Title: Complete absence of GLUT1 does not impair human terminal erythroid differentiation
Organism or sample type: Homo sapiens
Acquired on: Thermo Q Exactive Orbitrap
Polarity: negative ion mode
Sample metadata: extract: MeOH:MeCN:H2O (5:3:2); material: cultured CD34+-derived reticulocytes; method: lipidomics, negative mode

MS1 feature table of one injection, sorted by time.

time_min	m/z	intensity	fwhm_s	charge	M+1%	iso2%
0.26	256.9342	2.0e6	4	-	-	-
0.26	377.0533	1.7e6	5	-	-	-
0.26	354.9114	1.7e6	5	-	-	-
0.26	316.8898	1.6e6	6	-	-	-
0.26	332.8640	1.5e6	4	-	-	-
0.26	330.8669	1.5e6	4	-	-	-
0.26	459.0567	1.3e6	6	-	-	-
0.26	203.0199	1.3e6	5	-	-	-
0.26	340.9343	1.3e6	4	-	-	-
0.26	258.9314	1.2e6	4	-	-	-
0.26	450.9860	1.1e6	4	-	-	-
0.26	272.9084	1.1e6	5	-	-	-
0.26	452.9828	7.2e5	4	-	-	-
0.26	532.9892	6.8e5	4	-	-	-
0.26	534.9861	6.4e5	4	-	-	-
0.26	174.9302	6.2e5	4	-	-	-
0.26	414.8672	6.2e5	4	-	-	-
0.26	541.0592	5.8e5	6	-	-	-
0.26	250.8430	5.4e5	4	-	-	-
0.26	379.0501	4.9e5	6	-	-	-
0.26	131.9821	4.3e5	5	-	-	-
0.26	161.9929	3.8e5	4	-	-	-
0.28	319.0946	2.5e7	6	1	11	4
0.28	401.0977	3.8e6	6	1	9	-
0.28	280.9787	3.7e6	6	1	7	33
0.28	362.9820	3.1e6	6	1	7	33
0.28	483.1010	2.7e6	6	-	-	-
0.28	378.9558	2.3e6	6	-	-	-
0.28	296.9527	1.9e6	6	-	-	-
0.28	282.9578	1.7e6	6	-	-	-
0.28	198.9749	1.6e6	6	-	-	-
0.28	178.9719	1.5e6	7	-	-	-
0.28	444.9850	1.2e6	5	-	-	-
0.28	542.9621	1.2e6	5	-	-	-
0.28	565.1041	1.2e6	5	-	-	-
0.28	227.0646	1.1e6	5	-	-	-
0.28	239.0776	1.1e6	5	-	-	-
0.28	156.0268	1.1e6	6	-	-	-
0.28	475.0304	1.0e6	5	-	-	-
0.28	171.0266	1.0e6	5	-	-	-
0.28	380.9531	1.0e6	5	-	-	-
0.28	170.0426	9.0e5	4	-	-	-
0.28	298.9497	7.8e5	6	-	-	-
0.28	258.9132	7.8e5	7	-	-	-
0.28	312.9268	6.8e5	6	-	-	-
0.28	200.9540	6.5e5	6	-	-	-
0.28	132.9452	6.0e5	5	-	-	-
0.28	143.0338	5.9e5	6	-	-	-
0.28	452.8885	5.9e5	5	-	-	-
0.28	573.0076	5.4e5	5	-	-	-
0.28	491.0046	5.3e5	5	-	-	-
0.28	393.0275	5.2e5	5	-	-	-
0.28	616.8950	5.2e5	5	-	-	-
0.28	526.9880	5.0e5	5	-	-	-
0.28	639.0368	4.5e5	5	-	-	-
0.28	186.0376	4.5e5	5	-	-	-
0.28	550.8656	4.0e5	6	-	-	-
0.28	214.9490	3.6e5	5	-	-	-
0.28	446.9820	3.5e5	5	-	-	-
0.28	200.0539	3.3e5	6	-	-	-
0.28	372.8645	3.2e5	6	-	-	-
0.28	366.0145	3.2e5	5	-	-	-
0.28	350.0403	3.2e5	5	-	-	-
0.28	276.8846	3.1e5	5	-	-	-
0.28	470.8598	3.1e5	5	-	-	-
0.28	634.8672	3.0e5	5	-	-	-
0.28	721.0404	3.0e5	5	-	-	-
0.28	438.8935	2.9e5	6	-	-	-
0.28	212.0647	2.7e5	4	-	-	-
0.28	290.8613	2.5e5	7	-	-	-
0.28	418.0108	2.5e5	7	-	-	-
0.28	602.9186	2.4e5	5	-	-	-
0.28	610.8224	2.3e5	5	-	-	-
0.28	477.0092	2.1e5	7	-	-	-
0.28	131.0338	2.0e5	10	-	-	-
0.30	141.0158	4.0e7	6	1	5	1
0.30	305.0232	1.1e7	5	1	8	-
0.30	223.0196	7.8e6	6	1	7	-
0.30	387.0264	7.6e6	5	1	12	-
0.30	320.9971	4.9e6	6	1	8	7
0.30	403.0002	4.9e6	6	1	12	7
0.30	156.9898	4.4e6	8	1	5	7
0.30	335.0687	4.1e6	6	1	12	10
0.30	469.0293	3.1e6	5	-	-	-
0.30	485.0035	3.0e6	5	1	13	-
0.30	418.9743	2.6e6	6	1	10	14
0.30	500.9775	1.9e6	6	1	17	14
0.30	567.0066	1.8e6	5	-	-	-
0.30	499.0750	1.7e6	5	-	-	-
0.30	238.9936	1.6e6	6	-	-	-
0.30	298.9318	1.5e6	6	-	-	-
0.30	582.9805	1.5e6	6	-	-	-
0.30	460.9591	1.5e6	5	-	-	-
0.30	417.0718	1.3e6	5	-	-	-
0.30	394.9296	1.3e6	6	-	-	-
0.30	336.9712	1.3e6	6	-	-	-
0.30	581.0782	1.3e6	5	-	-	-
0.30	476.9329	1.1e6	6	-	-	-
0.30	558.9361	1.1e6	6	-	-	-
0.30	551.0327	1.1e6	5	-	-	-
